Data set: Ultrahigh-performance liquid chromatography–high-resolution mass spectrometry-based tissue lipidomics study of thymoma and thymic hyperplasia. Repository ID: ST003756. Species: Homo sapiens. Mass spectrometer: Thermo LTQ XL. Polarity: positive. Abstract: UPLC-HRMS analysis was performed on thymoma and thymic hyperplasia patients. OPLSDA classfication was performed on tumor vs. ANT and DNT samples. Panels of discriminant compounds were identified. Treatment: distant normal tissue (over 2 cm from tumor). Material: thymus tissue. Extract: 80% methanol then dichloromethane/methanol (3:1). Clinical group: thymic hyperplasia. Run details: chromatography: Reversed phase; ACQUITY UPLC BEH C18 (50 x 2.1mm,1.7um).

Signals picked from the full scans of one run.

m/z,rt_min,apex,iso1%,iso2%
121.122,10.94,1.9e5,-,-
788.619,10.96,2.5e6,49,11
102.127,10.98,6.4e5,-,-
121.122,11.03,1.9e5,-,-
177.034,11.06,1.2e5,-,-
102.127,11.11,6.3e5,-,-
814.632,11.22,5.8e4,39,-
480.514,11.23,1.0e5,20,3
167.013,11.29,9.0e4,-,-
118.086,11.29,8.9e4,-,-
121.122,11.34,1.9e5,-,-
102.127,11.37,6.8e5,-,-
177.034,11.39,1.1e5,-,-
174.160,11.39,1.0e5,-,-
102.127,11.44,6.4e5,-,-
102.127,11.48,6.7e5,-,-
680.583,11.48,6.9e4,-,-
102.127,11.50,6.4e5,-,-
652.551,11.51,4.8e4,28,-
132.102,11.53,8.0e4,-,-
102.127,11.55,6.6e5,-,-
102.127,11.65,6.7e5,-,-
746.572,11.65,3.7e5,-,-
118.086,11.65,9.6e4,-,-
747.574,11.71,1.3e5,14,-
167.013,11.85,8.1e4,4,-
102.127,11.88,6.2e5,-,-
121.122,11.90,1.8e5,-,-
102.127,11.95,7.1e5,-,-
186.044,11.97,9.7e4,-,-
177.034,11.99,1.1e5,3,-
174.160,11.99,1.0e5,-,-
132.102,11.99,7.4e4,-,-
167.013,12.01,8.6e4,-,-
102.127,12.08,7.0e5,-,-
116.143,12.08,5.2e4,-,-
121.122,12.13,1.8e5,-,-
167.013,12.17,8.2e4,-,-
177.034,12.18,1.2e5,-,-
174.160,12.20,1.0e5,-,-
436.342,12.20,4.7e4,-,-
102.127,12.24,7.1e5,-,-
758.222,12.25,6.3e4,55,35
121.122,12.34,1.6e5,-,-
177.034,12.38,1.1e5,-,-
118.086,12.38,9.2e4,-,-
678.568,12.41,1.1e5,29,3
706.599,12.43,1.6e5,31,6
121.122,12.47,1.8e5,-,-
102.127,12.52,7.0e5,-,-
174.160,12.52,9.9e4,-,-
704.583,12.57,1.2e5,28,-
732.615,12.59,1.7e5,31,3
102.127,12.61,7.0e5,-,-
118.086,12.63,9.1e4,-,-
132.102,12.66,7.1e4,-,-
177.034,12.68,1.1e5,-,-
171.149,12.68,7.5e4,-,-
102.127,12.72,6.7e5,-,-
121.122,12.75,1.8e5,-,-
102.127,12.79,7.0e5,-,-
102.127,12.89,7.0e5,-,-
167.013,12.89,9.0e4,-,-
612.556,12.91,7.4e4,26,5
102.127,12.96,6.4e5,-,-
132.102,13.02,8.1e4,-,-
186.044,13.03,9.3e4,-,-
102.127,13.05,6.8e5,-,-
121.122,13.07,1.8e5,-,-
638.572,13.09,5.7e4,30,-
102.127,13.18,6.7e5,-,-
121.122,13.18,1.8e5,-,-
118.086,13.19,8.5e4,-,-
102.127,13.21,6.5e5,-,-
167.013,13.23,8.5e4,-,-
730.577,13.25,3.4e5,34,5
102.127,13.34,7.2e5,-,-
171.149,13.39,7.4e4,-,-
118.086,13.46,9.8e4,-,-
102.127,13.48,6.7e5,-,-
102.127,13.51,6.8e5,-,-
102.127,13.57,6.6e5,-,-
102.127,13.60,7.1e5,-,-
121.122,13.60,2.0e5,-,-
102.127,13.62,6.7e5,-,-
118.086,13.62,9.0e4,-,-
102.127,13.65,7.0e5,-,-
118.086,13.74,9.2e4,-,-
102.127,13.76,6.8e5,-,-
813.688,13.83,7.9e5,49,7
787.672,13.95,1.0e6,50,7
647.460,13.95,2.9e5,34,4
102.127,13.97,6.7e5,-,-
646.614,13.97,1.2e5,33,6
102.127,14.00,6.8e5,-,-
628.551,14.00,9.4e4,30,5
656.583,14.00,9.4e4,27,5
620.598,14.05,8.8e4,31,5
654.569,14.07,6.5e5,40,3
682.600,14.07,5.5e5,42,4
